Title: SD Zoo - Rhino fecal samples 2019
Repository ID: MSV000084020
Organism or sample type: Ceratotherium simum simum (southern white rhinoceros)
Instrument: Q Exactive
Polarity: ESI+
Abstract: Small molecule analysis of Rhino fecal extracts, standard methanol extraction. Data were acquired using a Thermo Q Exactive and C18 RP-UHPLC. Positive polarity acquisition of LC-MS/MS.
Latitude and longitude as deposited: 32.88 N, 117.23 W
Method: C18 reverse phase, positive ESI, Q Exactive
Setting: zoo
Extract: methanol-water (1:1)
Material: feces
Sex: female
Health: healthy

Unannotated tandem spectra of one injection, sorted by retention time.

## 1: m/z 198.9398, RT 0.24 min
84.9588:9 116.9884:4 134.9989:23 143.0315:4 153.0095:9 162.9940:24 172.9783:13 190.9888:100 191.9897:11

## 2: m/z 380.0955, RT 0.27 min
76.9239:4 83.9272:4 104.0070:4 112.8957:12 114.8935:5 159.0070:5 196.8777:6 212.8518:5 253.0163:4 260.0525:6 304.8335:6 380.0947:100

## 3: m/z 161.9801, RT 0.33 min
97.0285:6 103.0391:4 138.9641:7 156.9749:100 157.9757:8

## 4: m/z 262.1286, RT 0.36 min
70.0655:7 72.0812:18 81.0338:11 84.0446:10 84.0810:56 85.0843:9 86.0966:100 87.0999:10 97.0285:13 98.0601:7 101.0600:8 112.0758:8 114.0916:9 118.0862:12 128.0703:6 129.1024:8 130.0500:9 130.0862:20 142.0872:7 144.1020:9 148.0605:19 150.0914:9 164.9303:18 167.0818:11 172.9521:7 180.0651:15 185.0924:15 196.0969:12 198.1124:8 216.0878:6 216.1232:29 226.1072:8 227.1034:11 244.1181:43 245.1158:13 262.1306:54

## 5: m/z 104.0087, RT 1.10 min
60.9869:11 78.9973:24 84.9599:7 97.0077:100 99.0034:6

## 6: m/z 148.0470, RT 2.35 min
84.0445:7 84.0807:4 89.9401:4 97.0078:8 107.9506:5 122.0193:5 123.0299:6 124.0150:100 125.0184:5 125.0311:16 130.0289:7 130.9663:9 134.0366:6 142.0253:9

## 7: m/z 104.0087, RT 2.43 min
60.9869:14 78.9973:24 84.9597:4 97.0077:100 99.0032:7

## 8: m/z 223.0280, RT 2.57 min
100.9628:7 197.0500:6 205.0176:30 209.8674:7 223.0277:100

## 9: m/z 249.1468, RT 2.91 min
80.1141:5 81.0346:6 91.0543:6 164.9992:7 189.1286:14 249.1465:100

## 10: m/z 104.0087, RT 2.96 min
58.0657:4 60.9870:14 78.9973:23 97.0077:100 99.0033:7

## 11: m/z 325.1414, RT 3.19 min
83.0494:5 160.0763:11 174.8388:5 261.0431:7 325.1390:100

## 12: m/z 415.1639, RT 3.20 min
227.0592:31 245.0699:100 246.0733:4 263.0804:40 415.1642:23

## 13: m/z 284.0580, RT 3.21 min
107.0493:17 108.0523:6 135.0717:4 145.0649:5 151.9765:4 187.0053:9 188.0787:5 221.0959:6 225.0218:7 225.0912:11 243.0308:12 245.0707:5 249.0920:6 261.0422:100 262.0442:7 265.1132:6 267.1018:16

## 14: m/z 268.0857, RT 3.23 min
171.0331:7 189.0435:4 209.0486:7 227.0593:50 245.0699:100 246.0730:5 263.0806:40 264.0838:5

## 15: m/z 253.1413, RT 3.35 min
52.9114:5 55.0182:6 93.8615:7 97.0648:12 159.0790:8 211.0755:10 226.7704:6 253.1419:100

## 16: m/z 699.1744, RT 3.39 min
61.9681:5 76.0886:6 85.8655:5 111.0858:5 249.0437:9 325.0758:39 343.0841:31 369.0641:80 370.0660:14 387.0309:11 387.0759:100 388.0792:7 610.7731:6

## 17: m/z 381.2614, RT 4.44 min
55.0042:3 60.8913:3 80.0807:3 81.0700:5 109.1016:4 193.0862:4 195.0995:3 210.2673:3 381.2642:100

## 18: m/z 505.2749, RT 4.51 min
53.9215:4 55.0045:5 135.9736:5 136.9322:5 158.1592:5 178.0839:6 231.1583:7 253.1417:6 275.1233:100 312.9616:6 389.8886:6 438.7133:5 469.1274:5

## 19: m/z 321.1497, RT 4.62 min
69.0868:2 91.8618:2 95.0670:2 111.0446:2 147.9587:2 250.9115:2 258.1586:10 290.1489:35 291.1523:3 321.1491:100

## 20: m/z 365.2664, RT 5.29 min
62.4355:5 81.2585:6 94.7121:6 97.7658:7 111.7631:6 259.0738:6 365.2665:100

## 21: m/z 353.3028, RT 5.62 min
57.5943:5 91.3050:5 115.6047:6 123.0420:10 130.2044:7 133.5754:6 353.3028:100

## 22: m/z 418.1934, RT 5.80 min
56.9653:20 170.9629:15 281.1794:9 295.1943:29 299.1898:57 313.2049:8 317.1997:13 359.1552:8 370.0725:6 377.1667:100 378.1694:7 395.1786:86 396.1821:7

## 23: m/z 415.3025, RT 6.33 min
72.8790:5 88.0275:6 115.0369:33 115.0434:6 119.0855:19 328.8584:6 415.3041:100

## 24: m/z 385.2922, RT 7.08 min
52.1499:4 56.6444:4 65.5194:4 97.6728:4 123.0418:12 237.1105:7 385.2928:100

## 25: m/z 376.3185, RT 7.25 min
57.0703:8 71.0857:10 74.0672:5 89.0599:14 121.1596:6 133.0859:11 195.1229:10 323.9561:8 376.3193:100

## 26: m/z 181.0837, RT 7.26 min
56.9653:8 57.9353:7 98.9615:7 98.9928:5 116.0016:6 116.9720:100 123.0420:9 123.0803:13 139.9880:34 140.0683:11 145.0616:5

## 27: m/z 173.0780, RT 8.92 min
87.9053:6 100.1117:7 149.9407:14 169.8053:6 173.0788:100

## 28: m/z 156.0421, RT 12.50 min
64.0957:4 72.9374:87 74.0967:19 74.9377:6 90.9476:27 96.9375:5 113.9637:100 114.9667:14 115.9640:18 130.0627:11 131.9742:35 132.9774:5 156.0422:96
